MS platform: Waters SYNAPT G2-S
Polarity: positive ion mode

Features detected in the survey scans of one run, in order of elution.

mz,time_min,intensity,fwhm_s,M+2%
192.923,0.32,1.9e2,18,-
154.052,0.79,3.1e3,17,-
158.093,0.79,2.9e3,25,-
127.051,0.79,2.8e3,12,-
152.071,0.79,2.8e3,16,-
241.030,0.79,2.3e3,24,-
158.913,0.79,2.2e3,17,-
164.921,0.79,2.0e3,29,-
332.095,0.79,1.8e3,24,-
274.093,0.79,1.3e3,20,-
126.023,0.79,1.2e3,32,-
114.092,0.79,1.0e3,20,-
188.091,0.79,9.0e2,37,-
170.118,0.79,7.6e2,17,-
134.045,0.79,5.6e2,17,-
139.050,0.87,3.4e3,13,-
252.972,0.87,3.0e3,29,-
187.108,0.87,3.0e3,17,-
125.072,0.87,2.7e3,20,-
170.081,0.87,2.6e3,20,-
148.040,0.87,2.3e3,13,-
128.071,0.87,1.8e3,20,-
142.939,0.87,1.6e3,17,-
123.056,0.87,1.5e3,17,-
215.102,0.87,1.5e3,13,-
112.076,0.87,1.5e3,25,-
289.176,0.87,1.4e3,21,-
124.040,0.87,1.2e3,17,-
190.051,0.87,9.2e2,40,-
186.112,0.87,7.7e2,25,-
221.065,0.93,3.3e3,28,-
231.098,0.93,2.3e3,17,-
132.988,0.93,1.9e3,25,-
112.040,0.93,1.8e3,17,-
199.083,0.93,1.7e3,28,-
299.932,0.93,1.1e3,12,-
213.087,0.93,1.1e3,12,-
408.052,0.93,1.0e3,16,-
232.028,0.93,8.0e2,28,-
158.061,1.01,3.3e3,16,-
180.052,1.01,3.1e3,16,-
186.022,1.01,3.1e3,21,-
132.045,1.01,3.1e3,13,-
250.038,1.01,2.9e3,16,-
121.040,1.01,2.7e3,21,-
136.015,1.01,2.6e3,13,-
204.033,1.01,1.5e3,20,-
171.113,1.01,1.3e3,25,-
306.137,1.01,1.1e3,16,-
111.008,1.01,1.1e3,16,-
173.961,1.01,1.0e3,20,-
261.055,1.01,8.0e2,25,-
287.070,1.01,7.2e2,28,-
124.992,1.01,7.1e2,41,-
181.059,1.01,4.3e2,16,-
148.062,1.07,3.2e3,20,-
226.069,1.07,2.4e3,20,-
248.149,1.07,2.0e3,20,-
230.114,1.07,2.0e3,20,-
231.145,1.07,1.9e3,16,-
197.006,1.07,1.9e3,20,-
298.056,1.07,1.3e3,28,-
361.073,1.07,1.3e3,25,-
330.999,1.07,1.1e3,12,-
217.119,1.07,1.1e3,28,-
317.084,1.07,1.0e3,20,-
383.051,1.07,9.4e2,16,-
140.035,1.07,9.4e2,23,-
344.092,1.07,8.4e2,28,-
143.035,1.15,3.4e3,15,-
147.045,1.15,3.0e3,15,-
212.054,1.15,2.3e3,15,-
275.124,1.15,2.3e3,15,-
258.061,1.15,2.1e3,15,-
276.071,1.15,1.8e3,28,-
227.139,1.15,1.8e3,16,-
286.056,1.15,1.3e3,23,-
227.103,1.15,1.2e3,37,-
209.092,1.15,1.2e3,33,-
174.149,1.15,7.4e2,20,-
442.106,1.21,2.2e3,15,-
303.070,1.21,2.1e3,20,-
297.108,1.21,2.1e3,23,-
272.125,1.21,2.1e3,16,-
213.123,1.21,1.7e3,20,-
173.056,1.21,1.6e3,20,-
178.053,1.21,1.3e3,40,-
261.145,1.21,1.3e3,23,-
249.057,1.21,1.2e3,16,-
450.037,1.21,1.1e3,15,-
162.057,1.21,1.1e3,28,-
439.080,1.21,9.1e2,15,-
224.103,1.21,6.5e2,23,-
245.161,1.26,2.3e3,15,-
167.082,1.26,2.3e3,15,-
149.071,1.26,2.0e3,20,-
113.964,1.26,1.3e3,40,-
124.007,1.26,1.1e3,28,-
184.043,1.26,8.8e2,23,-
281.076,1.26,8.0e2,16,-
150.056,1.34,3.4e3,20,-
172.097,1.34,3.1e3,16,-
300.107,1.34,2.8e3,20,-
240.085,1.34,2.8e3,40,-
156.139,1.34,2.2e3,13,-
224.054,1.34,2.1e3,20,-
173.044,1.34,2.1e3,16,-
230.012,1.34,1.6e3,16,-
260.058,1.34,1.1e3,28,-
200.092,1.34,1.1e3,28,-
242.064,1.34,8.6e2,25,-
419.136,1.34,8.6e2,25,-
284.074,1.34,7.4e2,16,-
243.161,1.34,6.4e2,20,-
110.061,1.40,3.2e3,16,-
261.099,1.40,2.8e3,16,-
185.043,1.40,2.7e3,16,-
229.032,1.40,2.5e3,16,-
195.076,1.40,2.1e3,16,-
104.071,1.40,2.0e3,16,-
136.932,1.40,1.7e3,56,-
201.021,1.40,8.2e2,23,-
182.997,1.40,6.3e2,32,-
354.129,1.48,1.7e3,28,-
137.988,1.48,9.2e2,35,-
219.080,1.48,5.7e2,36,-
167.032,1.54,3.4e3,32,-
232.064,1.54,3.4e3,20,-
112.076,1.54,3.1e3,13,-
314.084,1.54,2.7e3,15,-
365.045,1.54,2.2e3,16,-
359.037,1.54,2.2e3,13,-
279.094,1.54,2.0e3,32,-
187.108,1.54,1.9e3,20,-
283.140,1.54,1.6e3,25,-
195.913,1.54,1.0e3,20,-
164.986,1.54,8.7e2,16,-
142.123,1.54,5.4e2,15,-
205.053,1.62,3.5e3,15,-
155.082,1.62,3.3e3,15,-
295.088,1.62,2.3e3,24,-
251.137,1.62,2.0e3,16,-
159.065,1.62,1.6e3,15,-
123.056,1.62,1.5e3,20,-
286.072,1.62,1.4e3,20,-
126.030,1.67,3.0e3,12,-
264.975,1.67,2.4e3,23,-
135.031,1.67,2.0e3,28,-
156.065,1.73,3.2e3,20,-
222.075,1.73,3.0e3,29,-
126.055,1.73,3.0e3,24,-
195.076,1.73,2.5e3,12,-
121.077,1.81,3.2e3,12,-
267.078,1.81,2.7e3,24,-
135.092,1.81,2.7e3,17,-
222.078,1.81,2.6e3,54,-
193.098,1.81,2.5e3,17,-
401.105,1.81,2.5e3,20,-
209.044,1.81,2.3e3,36,-
127.051,1.81,2.2e3,24,-
213.088,1.81,2.2e3,20,-
226.119,1.81,1.8e3,12,-
200.128,1.87,3.3e3,29,-
233.091,1.87,3.1e3,17,-
264.087,1.87,3.0e3,25,-
140.071,1.87,2.8e3,34,-
229.069,1.87,2.8e3,22,-
124.076,1.87,2.7e3,17,-
128.071,1.87,2.6e3,17,-
288.088,1.87,2.5e3,37,-
213.098,1.87,2.4e3,13,-
198.092,1.87,2.3e3,29,-
211.144,1.87,2.2e3,13,-
214.108,1.87,2.2e3,17,-
222.112,1.87,1.9e3,17,-
171.064,1.87,1.9e3,29,-
138.092,1.87,1.8e3,36,-
191.082,1.87,1.5e3,29,-
178.050,1.95,3.3e3,20,-
257.099,1.95,3.3e3,29,-
194.118,1.95,2.8e3,29,-
218.082,1.95,2.8e3,29,-
369.079,1.95,2.7e3,25,-
177.102,1.95,2.5e3,32,-
239.139,1.95,1.8e3,25,-
204.102,1.95,1.7e3,41,-
234.077,1.95,1.6e3,33,-
210.076,1.95,1.5e3,32,-
316.083,1.95,1.2e3,25,-
141.091,2.01,3.0e3,16,-
215.089,2.01,3.0e3,37,-
249.123,2.01,2.7e3,21,-
111.045,2.01,2.5e3,41,-
252.123,2.01,2.1e3,17,-
169.050,2.01,2.0e3,37,-
206.081,2.01,2.0e3,46,-
187.074,2.01,1.4e3,21,-
221.128,2.10,3.3e3,12,-
197.079,2.10,2.9e3,29,-
361.146,2.10,2.8e3,49,-
